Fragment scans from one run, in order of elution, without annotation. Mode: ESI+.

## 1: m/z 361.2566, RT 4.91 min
126.0938 (3)
226.2154 (100)
226.2639 (5)
227.2174 (23)
228.7406 (2)
229.1182 (3)
248.9462 (4)
250.1425 (4)
278.9075 (5)
297.2607 (4)
323.3010 (4)
325.2597 (4)
341.0094 (3)

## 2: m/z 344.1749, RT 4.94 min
115.0852 (16)
162.0187 (100)
162.0399 (15)
181.0318 (15)
221.0866 (20)
226.2126 (8)
227.2005 (21)
237.1382 (10)
240.2374 (15)
258.9879 (12)
301.8941 (16)
321.9284 (17)

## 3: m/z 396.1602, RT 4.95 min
225.1461 (10)
252.1654 (8)
261.1417 (11)
265.1980 (8)
301.9022 (11)
308.9075 (9)
314.1257 (3)
319.1382 (13)
322.9248 (11)
341.2374 (6)
349.1978 (13)
356.8681 (10)
360.1472 (6)
361.3578 (8)
362.1461 (10)
362.8048 (6)
378.0382 (4)
378.1626 (100)
378.2517 (17)
378.6943 (4)
379.1647 (76)
379.2973 (12)
383.8718 (7)
386.8732 (10)
387.2198 (4)
394.2567 (9)

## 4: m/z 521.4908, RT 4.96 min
87.0404 (22)
103.0748 (26)
117.0907 (41)
171.1221 (29)
177.1120 (37)
188.1155 (27)
190.0773 (36)
195.0738 (29)
207.0650 (28)
208.1069 (19)
248.9980 (19)
265.1699 (22)
267.2007 (22)
345.9427 (19)
374.7964 (37)
390.8208 (20)
404.4756 (22)
426.8315 (21)
453.8044 (21)
454.9356 (20)
459.3016 (25)
498.5043 (25)
502.8724 (24)
505.0284 (24)
507.4997 (100)
511.6904 (30)
518.8723 (26)
519.3275 (33)

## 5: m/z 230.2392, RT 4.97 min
98.9827 (17)
117.9964 (27)
130.0535 (51)
176.9235 (52)
198.2210 (34)
210.9214 (55)
223.2789 (42)
228.2667 (100)

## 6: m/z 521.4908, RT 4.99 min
89.0571 (43)
133.0895 (73)
171.1119 (24)
177.1291 (29)
228.9056 (19)
229.9187 (33)
312.9662 (23)
340.3489 (32)
341.9336 (24)
342.9230 (29)
348.3911 (33)
352.3149 (24)
383.2242 (23)
402.1696 (28)
419.2220 (22)
451.4832 (31)
464.8080 (30)
465.8375 (21)
466.7280 (26)
474.3946 (23)
480.8704 (21)
498.4931 (94)
502.2599 (17)
502.9853 (18)
504.2977 (19)
507.5007 (100)
511.1406 (20)
519.3347 (19)

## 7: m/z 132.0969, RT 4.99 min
86.0966 (38)
113.9638 (100)

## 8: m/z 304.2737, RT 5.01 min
174.0215 (76)
237.1344 (62)
238.9788 (24)
256.2163 (15)
260.9136 (71)
272.8749 (86)
279.0958 (82)
282.9283 (81)
286.2731 (63)
297.9269 (100)

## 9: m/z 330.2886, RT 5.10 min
175.1006 (16)
177.9371 (16)
202.9521 (18)
219.0263 (14)
219.1116 (12)
228.9242 (16)
231.7460 (5)
249.2662 (13)
256.1510 (5)
264.2725 (34)
276.2776 (14)
277.2877 (10)
278.7136 (3)
281.8898 (29)
294.2796 (100)
294.8964 (8)
295.1866 (10)
295.2894 (28)
308.9616 (15)
309.9730 (13)
310.9230 (16)
312.2825 (15)
312.9136 (14)
313.2841 (14)
313.9193 (13)
317.7767 (6)

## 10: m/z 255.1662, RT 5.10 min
85.1014 (53)
158.0894 (100)
162.9233 (10)
179.1480 (46)
214.9238 (51)
215.1246 (48)
217.9427 (48)
218.2052 (10)
234.9502 (52)
236.1101 (59)
236.9490 (33)
238.1006 (17)
239.1282 (41)
249.0667 (38)
249.1550 (40)
252.9594 (32)

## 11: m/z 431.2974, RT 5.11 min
133.0638 (15)
133.0837 (24)
175.0965 (29)
243.1590 (11)
254.2473 (100)
255.2512 (10)
256.0767 (7)
269.1814 (17)
270.0773 (27)
298.2731 (97)
298.8281 (5)
299.0915 (5)
317.1483 (20)
329.0161 (4)
372.8731 (15)
375.8402 (29)
380.1884 (17)
380.8545 (24)
388.8968 (12)
391.7000 (13)
393.0200 (22)
403.2768 (18)
411.2700 (6)
412.8674 (25)
421.1867 (4)
426.8670 (14)
428.8816 (18)
429.2627 (7)

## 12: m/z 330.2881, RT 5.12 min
119.0783 (47)
175.9316 (41)
198.2205 (27)
228.2320 (42)
254.2467 (100)
255.2448 (57)
260.9104 (12)
264.2748 (53)
265.2689 (42)
276.2656 (38)
290.8985 (61)
294.2772 (85)
295.2916 (9)
312.2517 (52)
313.2028 (17)
313.2439 (49)
319.8931 (39)
321.8964 (40)
324.2726 (6)
327.3962 (21)
330.2833 (26)

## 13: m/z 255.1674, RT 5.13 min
114.0947 (11)
187.0937 (100)
215.9191 (83)
238.0930 (70)

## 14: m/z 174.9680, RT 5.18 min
87.0960 (19)
138.9652 (71)
156.9574 (100)
172.9671 (82)

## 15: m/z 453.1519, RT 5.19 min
161.1140 (76)
161.1364 (63)
167.1035 (51)
223.8996 (15)
247.1353 (53)
255.8635 (55)
260.9136 (70)
261.0618 (64)
264.8484 (54)
268.2650 (65)
291.9099 (66)
292.8974 (59)
293.1731 (70)
297.1061 (16)
313.1611 (63)
319.1487 (55)
332.8419 (83)
336.6705 (67)
337.8763 (63)
363.7056 (20)
366.8652 (67)
378.1944 (75)
394.2403 (42)
399.8163 (88)
436.9519 (37)
443.8516 (100)
450.2076 (20)
451.1654 (52)

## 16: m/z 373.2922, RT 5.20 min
254.2490 (10)
268.2628 (100)
269.2659 (25)
270.2734 (3)
371.3271 (14)

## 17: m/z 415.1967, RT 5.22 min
107.0830 (13)
119.0852 (100)
120.0873 (14)
125.0914 (6)
133.0634 (3)
195.0934 (11)
198.9984 (7)
278.9275 (4)
281.1516 (6)
282.1328 (7)
295.1886 (7)
318.8933 (5)
319.1255 (3)
329.8914 (10)
332.8480 (7)
338.8111 (2)
341.7946 (9)
341.8971 (9)
351.4047 (9)
369.1734 (3)
383.3685 (14)
386.8745 (6)
390.8420 (9)
395.1266 (8)
397.2000 (8)
408.8133 (3)
408.9265 (7)

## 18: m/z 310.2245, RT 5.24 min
95.0474 (63)
101.1182 (17)
118.0927 (70)
177.1121 (59)
245.8707 (80)
251.9198 (100)
264.2745 (26)
266.9160 (81)
282.0187 (59)
282.8863 (82)
300.9166 (97)
303.1787 (82)

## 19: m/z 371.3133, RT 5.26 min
268.2632 (100)
269.2664 (17)

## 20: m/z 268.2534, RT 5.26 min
209.1560 (70)
212.9239 (94)
223.1200 (76)
241.9183 (68)
250.9323 (58)
251.1941 (39)
257.9302 (100)

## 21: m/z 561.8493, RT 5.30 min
89.0574 (100)
90.0639 (29)
102.0696 (26)
103.0730 (52)
113.0626 (24)
117.0925 (61)
133.0871 (86)
147.1024 (25)
158.0966 (23)
175.0974 (27)
177.1101 (92)
178.1190 (21)
205.1429 (32)
221.1375 (40)
237.1696 (21)
255.1345 (27)
259.1814 (25)
273.8484 (29)
309.1946 (33)
322.8791 (25)
355.2280 (26)
384.9714 (22)
410.8501 (32)
457.8125 (24)
473.2662 (30)
507.2816 (27)
520.5166 (27)
561.8491 (30)

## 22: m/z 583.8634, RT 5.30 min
87.0469 (35)
89.0611 (79)
109.0706 (19)
111.0729 (24)
117.0884 (21)
133.0857 (100)
133.1060 (21)
161.0468 (21)
165.0585 (21)
165.1086 (20)
177.1115 (99)
199.1206 (28)
242.8416 (21)
283.1740 (43)
314.8443 (18)
327.1975 (28)
331.4049 (21)
341.8775 (18)
343.8450 (19)
354.2271 (18)
372.8052 (19)
391.3680 (19)
416.2483 (38)
458.3004 (23)
479.4933 (23)
524.5607 (19)
561.0388 (24)
580.1115 (20)

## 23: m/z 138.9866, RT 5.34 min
84.9597 (65)
96.0784 (14)
102.9724 (31)
104.9073 (9)
120.9793 (81)
120.9973 (12)
138.9896 (100)

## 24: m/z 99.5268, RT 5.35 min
78.9951 (32)
79.0159 (25)
88.0219 (44)
97.0271 (100)

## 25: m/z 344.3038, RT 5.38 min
81.0634 (10)
83.0493 (8)
91.0535 (7)
107.0825 (4)
111.1121 (3)
113.0613 (7)
151.1451 (6)
225.2195 (3)
226.2191 (4)
269.1396 (10)
273.8645 (7)
276.2716 (3)
277.2698 (4)
278.2835 (13)
288.2708 (3)
291.2788 (2)
306.2763 (5)
307.0294 (7)
307.2927 (10)
308.2946 (100)
309.2944 (8)
325.1622 (5)
326.3005 (15)
327.3072 (8)
333.9134 (5)
342.1424 (7)
342.3019 (5)

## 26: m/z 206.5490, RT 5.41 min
96.9581 (5)
105.0352 (100)
134.9635 (5)
165.0069 (24)
195.0489 (28)
197.0122 (75)
198.0120 (19)
204.0525 (48)

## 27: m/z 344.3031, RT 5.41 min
92.0498 (45)
97.1001 (35)
174.9733 (30)
187.1144 (53)
209.9596 (27)
226.2122 (27)
228.1900 (18)
228.8911 (23)
240.2363 (34)
306.2783 (22)
308.2985 (100)
309.9252 (45)
326.3029 (23)
326.8686 (33)
342.1227 (27)

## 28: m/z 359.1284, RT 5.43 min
95.0835 (6)
135.1158 (5)
136.9227 (10)
154.9354 (15)
172.9443 (13)
190.9511 (32)
192.8790 (8)
192.9482 (4)
206.9298 (6)
208.9592 (20)
251.2360 (7)
261.1727 (4)
271.9032 (5)
271.9334 (7)
278.1786 (4)
305.0999 (6)
305.1225 (4)
323.1154 (9)
323.2001 (4)
324.1213 (6)
325.1068 (5)
326.8696 (4)
341.1327 (100)
341.2664 (4)
342.1472 (4)
343.1317 (7)
343.1658 (5)
344.8754 (5)

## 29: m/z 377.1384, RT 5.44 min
133.1080 (7)
185.0540 (8)
192.9207 (8)
246.0384 (9)
261.1747 (10)
277.9171 (8)
279.1917 (6)
283.0947 (6)
295.1654 (10)
307.0977 (6)
311.1238 (10)
323.1335 (7)
323.2359 (8)
324.1292 (7)
325.1180 (7)
337.1586 (9)
338.8162 (14)
341.1306 (59)
341.2243 (16)
341.9920 (6)
342.1296 (10)
343.1287 (12)
359.1057 (6)
359.1404 (100)
359.2381 (6)
360.1379 (8)
361.1483 (11)
375.1069 (7)

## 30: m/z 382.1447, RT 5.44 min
85.1016 (39)
136.9230 (31)
138.9192 (30)
138.9398 (21)
145.1026 (31)
177.0167 (29)
190.9575 (23)
203.9152 (34)
208.9651 (30)
218.1163 (23)
222.1073 (23)
269.0575 (36)
295.1378 (31)
304.0600 (28)
319.1060 (42)
323.1269 (60)
339.6950 (25)
341.1291 (71)
343.1208 (27)
346.8692 (33)
359.1395 (100)
360.1681 (26)
361.1370 (23)
365.1686 (32)
365.2297 (29)
374.6857 (27)
380.2004 (23)
380.2539 (22)

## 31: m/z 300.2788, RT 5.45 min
93.0679 (4)
100.1165 (5)
106.0747 (5)
109.1009 (3)
111.1133 (6)
202.9541 (6)
252.2631 (7)
262.2506 (3)
264.2670 (10)
264.8954 (4)
265.2690 (6)
271.1090 (2)
282.2784 (100)
282.3433 (4)
282.8813 (3)
283.1680 (4)
283.2791 (18)

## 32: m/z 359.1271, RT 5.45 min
166.2098 (4)
169.1978 (16)
171.1252 (17)
177.0558 (16)
190.9533 (65)
208.9598 (20)
219.2049 (11)
239.9282 (3)
254.8790 (23)
256.2366 (11)
262.8821 (21)
301.2174 (17)
305.1084 (40)
323.1197 (18)
329.8846 (38)
340.8915 (27)
341.1308 (100)
342.1363 (48)
342.3996 (13)
343.2578 (3)
352.1733 (17)
354.3842 (11)
357.1544 (14)
357.1826 (12)
357.3002 (15)

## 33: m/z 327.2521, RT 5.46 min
101.9882 (4)
128.0730 (4)
226.2163 (100)
227.2216 (13)
253.8577 (4)
272.9004 (5)
281.2577 (4)
283.1581 (5)
299.2662 (4)
300.2719 (4)
301.2871 (3)
308.9060 (10)

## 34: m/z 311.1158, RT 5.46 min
97.1017 (68)
176.0753 (68)
184.9397 (100)
185.1177 (50)
243.0464 (53)
244.9774 (78)
248.9336 (71)
275.2062 (35)
283.8965 (68)
294.9109 (35)
308.9033 (51)
309.1265 (70)
309.1653 (72)

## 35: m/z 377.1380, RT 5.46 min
243.8408 (6)
255.8430 (31)
263.8318 (8)
284.8603 (42)
292.9062 (7)
305.1216 (28)
312.8706 (22)
314.8772 (22)
323.1090 (37)
332.8875 (13)
337.9011 (32)
341.1306 (100)
342.1363 (15)
343.1353 (17)
347.1536 (30)
347.2499 (6)
349.9681 (23)
358.8864 (11)
359.1357 (52)
361.1376 (17)
364.3652 (20)
368.8728 (18)
371.8497 (17)
374.3091 (28)
374.8643 (17)
375.1183 (17)
375.2305 (25)

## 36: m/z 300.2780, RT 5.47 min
95.0859 (3)
96.0761 (3)
118.9878 (2)
189.1101 (3)
195.9539 (2)
252.2676 (11)
255.2266 (3)
264.2719 (5)
264.9052 (3)
265.2459 (3)
275.0886 (3)
279.9286 (2)
282.2797 (100)
283.2817 (21)
298.2495 (5)

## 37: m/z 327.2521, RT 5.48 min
123.0368 (7)
128.0702 (9)
226.2153 (100)
227.1017 (13)
227.2216 (18)
228.1888 (4)
254.2508 (8)
257.9452 (7)
259.1165 (7)
263.0752 (6)
268.1230 (14)
272.8945 (11)
290.9097 (4)
295.9221 (8)
303.0179 (7)
308.9439 (11)
309.2230 (9)
317.9581 (7)

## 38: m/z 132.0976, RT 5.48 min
86.0957 (100)
87.0988 (16)
113.9622 (22)
132.0987 (38)

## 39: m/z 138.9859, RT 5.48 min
84.9601 (18)
85.9600 (18)
102.9683 (52)
106.8861 (3)
120.9800 (100)
121.9858 (23)
138.9888 (76)

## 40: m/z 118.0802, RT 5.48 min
118.0848 (100)
118.1754 (4)

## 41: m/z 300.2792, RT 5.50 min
105.0684 (13)
194.0292 (5)
211.2080 (15)
252.2656 (30)
253.2679 (7)
255.0463 (11)
262.2096 (7)
265.2751 (6)
271.1555 (14)
278.0110 (8)
282.2785 (100)
282.3151 (9)
283.2825 (28)
283.7612 (7)
285.0458 (6)
290.8997 (12)

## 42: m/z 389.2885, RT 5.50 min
99.0824 (3)
161.0156 (5)
177.0777 (3)
210.1394 (3)
254.2468 (100)
255.2535 (23)
273.1653 (3)
274.8987 (4)
282.1328 (3)
290.2179 (4)
296.8612 (6)
300.8993 (5)
301.8170 (5)
329.9287 (5)
334.8614 (4)
352.9059 (4)
353.8692 (4)
366.8661 (3)
370.8927 (6)
372.8833 (4)
373.1281 (2)
378.0686 (5)
387.0445 (3)
387.2297 (5)

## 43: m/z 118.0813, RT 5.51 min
106.5342 (100)

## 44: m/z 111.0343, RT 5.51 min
79.0159 (54)
84.9801 (23)
90.5257 (47)
90.5713 (22)
93.5559 (11)
98.5115 (100)
99.0143 (52)
99.5139 (37)
99.5346 (59)
108.5571 (17)

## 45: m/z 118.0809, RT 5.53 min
100.0228 (100)
112.7585 (13)

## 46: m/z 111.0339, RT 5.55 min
90.0543 (10)
90.5242 (50)
99.0114 (13)
99.5295 (100)
100.0165 (11)
100.3617 (4)
108.5180 (3)

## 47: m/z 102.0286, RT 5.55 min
84.9608 (8)
88.0220 (100)
97.0268 (70)
99.5282 (46)

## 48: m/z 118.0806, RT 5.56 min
117.1011 (22)
118.0328 (19)
118.0845 (100)

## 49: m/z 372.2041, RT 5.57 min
162.0165 (98)
163.0224 (4)
195.0953 (13)
230.9781 (10)
237.1860 (8)
239.0796 (8)
254.2456 (12)
268.2627 (100)
269.1527 (17)
269.2665 (12)
290.8883 (14)
324.0052 (21)
326.8953 (8)
338.8871 (17)
339.9043 (16)
343.1992 (11)
345.1501 (11)
352.6768 (16)
363.1708 (15)
364.1550 (11)
369.9673 (11)

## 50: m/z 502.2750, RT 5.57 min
90.0600 (32)
101.0593 (41)
102.0650 (36)
103.0725 (52)
117.0898 (33)
133.0866 (100)
135.1024 (27)
161.1188 (61)
177.1124 (29)
191.1246 (29)
233.7886 (28)
239.1374 (34)
244.1652 (28)
269.2614 (32)
280.1101 (32)
289.1567 (41)
289.1829 (26)
294.2115 (27)
330.6604 (41)
340.8799 (28)
361.2823 (68)
366.8627 (33)
408.4662 (38)
430.6957 (36)
441.2849 (35)
452.4474 (33)
468.2892 (28)
478.1649 (30)

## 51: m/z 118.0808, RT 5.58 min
76.8621 (100)

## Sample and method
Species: Homo sapiens
Instrument: maXis
Study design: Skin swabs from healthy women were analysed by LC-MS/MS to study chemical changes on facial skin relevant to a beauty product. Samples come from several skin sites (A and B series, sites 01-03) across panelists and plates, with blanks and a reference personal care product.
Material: facial skin swab
Extract: ethanol-water 1:1
Clinical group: healthy
Method: C18 reverse phase, ESI positive, maXis
Title: Shiseido skin samples
Accession: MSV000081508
